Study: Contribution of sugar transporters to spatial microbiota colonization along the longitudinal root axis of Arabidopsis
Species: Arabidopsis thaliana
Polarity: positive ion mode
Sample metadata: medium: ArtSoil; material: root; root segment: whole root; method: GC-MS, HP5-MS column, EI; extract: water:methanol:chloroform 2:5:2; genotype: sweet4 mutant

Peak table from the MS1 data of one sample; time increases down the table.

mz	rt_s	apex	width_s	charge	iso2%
129.1	731	1.4e4	2	-	-
218.1	731	9.8e3	2	1	15
100.1	731	9.4e3	2	-	-
133.0	731	8.9e3	2	-	-
204.1	731	7.6e3	2	-	-
258.1	731	7.0e3	2	1	13
363.2	731	6.7e3	2	-	-
221.1	731	3.0e3	2	1	-
85.0	731	2.4e3	3	-	-
86.0	731	2.2e3	2	-	-
205.0	731	2.0e3	2	-	-
202.0	731	2.0e3	2	-	-
321.1	731	1.5e3	2	-	-
140.0	731	4.2e3	2	-	-
245.1	731	3.8e3	2	-	-
364.1	731	3.0e3	2	1	-
320.1	731	2.7e3	2	-	-
114.0	731	2.8e3	2	-	-
274.1	731	2.5e3	2	1	-
217.1	731	6.8e3	2	-	-
267.0	733	8.7e3	2	1	13
223.1	733	6.8e3	2	1	14
193.0	733	4.5e3	2	1	15
282.1	733	2.7e3	2	-	-
262.1	734	7.6e3	2	1	11
116.0	735	2.1e3	2	-	-
129.0	735	3.3e3	2	-	-
217.1	735	3.3e3	4	-	-
94.0	736	5.5e3	2	-	-
91.0	736	3.2e3	3	-	-
185.1	736	1.3e4	2	1	8
110.1	736	1.2e4	2	1	-
192.1	736	9.7e3	2	1	7
83.1	736	9.6e3	2	-	-
82.1	736	8.3e3	2	-	-
97.0	736	6.5e3	2	-	-
136.1	736	5.4e3	2	1	-
67.0	736	4.8e3	2	-	-
170.1	736	4.4e3	2	1	-
122.1	736	4.3e3	2	-	-
62.0	736	3.9e3	2	-	-
145.0	736	2.0e3	2	-	-
108.1	737	7.6e3	2	-	-
81.0	737	5.3e3	2	-	-
109.1	737	3.2e3	2	-	-
63.0	737	2.3e3	2	-	-
121.0	737	1.5e3	2	-	-
80.1	737	5.6e3	2	-	-
95.1	737	4.3e3	2	-	-
93.0	737	4.0e3	2	-	-
68.1	737	2.7e3	2	-	-
231.1	738	2.8e3	2	1	24
188.1	740	3.2e3	2	-	-
216.1	740	1.6e3	2	-	-
333.1	741	2.2e3	2	1	24
204.1	741	4.2e3	2	1	-
86.0	741	2.8e3	2	-	-
89.0	741	2.4e3	3	-	-
197.1	741	3.0e3	2	-	-
286.1	741	1.9e3	2	1	17
377.1	742	5.4e3	2	1	-
84.0	742	2.3e3	3	-	-
397.2	742	6.6e3	2	1	15
285.0	742	1.6e3	2	-	-
117.0	743	1.2e4	2	-	-
132.0	743	6.1e3	2	-	-
145.0	743	2.7e3	2	-	-
257.2	743	1.2e4	2	1	11
129.0	743	5.2e3	2	-	-
283.0	744	1.5e3	3	1	-
211.0	744	2.4e3	3	-	-
214.2	746	5.2e3	1	1	-
66.9	747	2.4e3	6	-	-
323.1	747	1.6e3	2	1	-
189.0	748	2.7e3	2	-	-
403.1	748	2.1e3	1	-	-
341.0	748	2.0e3	2	-	-
327.0	748	2.0e3	2	-	-
222.0	748	1.8e3	2	-	-
221.1	748	6.7e3	4	-	-
326.1	748	2.7e3	2	-	-
271.0	749	3.0e3	2	-	-
281.0	750	4.1e3	4	1	25
355.1	750	1.3e4	2	1	25
245.1	750	8.0e3	2	1	16
401.0	750	3.1e3	2	-	-
205.0	750	1.8e3	2	1	-
231.1	750	3.3e3	2	-	-
243.0	753	2.3e3	2	-	-
217.1	753	2.9e3	4	-	-
103.0	758	9.0e3	6	1	-
307.1	758	4.5e3	2	1	17
275.1	758	1.8e3	2	1	-
217.1	758	9.0e3	5	-	-
245.1	759	3.9e3	4	-	-
216.0	760	2.5e3	2	-	-
84.0	760	2.3e3	3	-	-
169.0	760	1.6e3	2	-	-
363.1	760	1.6e3	2	-	-
218.1	760	1.1e4	2	-	-
133.0	760	1.0e4	2	-	-
100.0	760	9.8e3	2	-	-
202.0	760	8.3e3	2	-	-
159.0	760	6.6e3	2	-	-
258.1	760	6.3e3	2	-	-
189.0	760	5.5e3	2	-	-
118.0	760	4.5e3	2	-	-
190.1	760	4.3e3	2	-	-
128.0	760	3.4e3	2	-	-
243.1	760	3.4e3	2	-	-
348.2	760	3.3e3	2	1	14
203.1	760	3.2e3	2	-	-
114.0	760	2.9e3	2	-	-
129.0	760	2.7e3	4	-	-
172.0	760	2.5e3	2	-	-
102.0	760	2.4e3	2	-	-
221.0	760	2.4e3	5	-	-
259.0	760	2.3e3	1	-	-
66.9	760	2.0e3	13	-	-
335.1	760	1.9e3	2	-	-
174.0	760	1.8e3	2	-	-
244.0	760	1.7e3	2	-	-
205.0	760	1.7e3	5	-	-
74.1	760	1.1e4	2	-	-
115.1	760	5.9e3	2	-	-
213.1	760	5.2e3	2	-	-
215.1	760	3.9e3	2	-	-
333.1	760	3.5e3	2	1	-
246.1	760	3.4e3	2	-	-
219.1	760	3.1e3	2	-	-
204.0	760	3.1e3	2	-	-
144.0	760	2.1e3	2	-	-
336.1	760	1.9e3	2	-	-
214.1	760	1.6e3	2	-	-
316.1	760	1.5e3	2	-	-
160.0	760	1.4e3	2	-	-
305.1	760	3.8e3	2	1	-
408.2	760	2.6e3	2	-	-
191.0	760	2.1e3	6	-	-
155.0	760	1.7e3	3	-	-
271.1	761	4.9e3	2	1	25
307.1	761	3.3e3	2	-	-
451.1	761	3.1e3	2	1	21
197.0	764	1.9e3	2	-	-
239.0	765	1.5e3	2	-	-
174.0	765	4.6e3	2	-	-
197.1	767	1.7e3	2	-	-
104.0	769	2.1e3	3	-	-
160.0	769	2.8e3	2	-	-
233.1	769	2.2e3	2	-	-
189.0	769	5.0e3	2	1	-
205.1	769	3.0e3	2	-	-
307.2	769	1.3e4	2	1	16
277.1	769	2.6e3	2	-	-
187.1	770	2.3e3	2	-	-
169.0	770	2.1e3	2	-	-
303.1	770	1.8e3	2	-	-
204.0	770	3.6e3	3	-	-
172.0	771	2.3e3	2	-	-
84.0	771	7.3e3	2	-	-
157.0	771	6.9e3	2	-	-
116.0	771	5.3e3	2	-	-
158.0	771	4.8e3	2	-	-
275.1	771	2.5e3	2	-	-
230.0	771	2.4e3	2	-	-
140.0	771	1.8e3	2	-	-
231.0	771	1.5e3	2	-	-
83.1	772	7.2e3	2	-	-
90.1	772	5.7e3	2	-	-
229.1	772	4.5e3	2	-	-
243.1	772	3.3e3	2	-	-
139.0	772	2.5e3	2	-	-
258.0	772	1.7e3	2	-	-
257.0	772	1.7e3	2	-	-
185.0	772	1.6e3	2	-	-
142.0	772	1.7e3	2	-	-
220.1	772	2.9e3	2	-	-
166.0	774	3.5e3	2	-	-
224.0	774	2.3e3	2	-	-
181.0	774	2.5e3	2	-	-
255.1	774	2.1e3	2	1	-
240.1	774	1.6e3	1	-	-
199.1	774	1.1e4	2	1	-
128.0	774	4.2e3	2	-	-
85.0	774	2.8e3	2	-	-
279.1	774	2.3e3	2	1	-
165.0	774	2.3e3	2	-	-
205.1	774	1.7e3	2	-	-
292.2	775	1.2e4	2	1	7
261.1	775	1.7e3	3	1	-
129.0	775	9.3e3	2	-	-
243.0	775	1.6e3	1	-	-
307.1	775	1.5e3	2	-	-
221.1	775	5.6e3	2	-	-
306.1	775	3.9e3	1	-	-
288.1	775	3.4e3	1	1	13
145.0	775	2.8e3	2	-	-
203.0	775	1.5e3	2	-	-
171.0	775	1.8e3	2	-	-
275.1	775	5.6e3	2	1	-
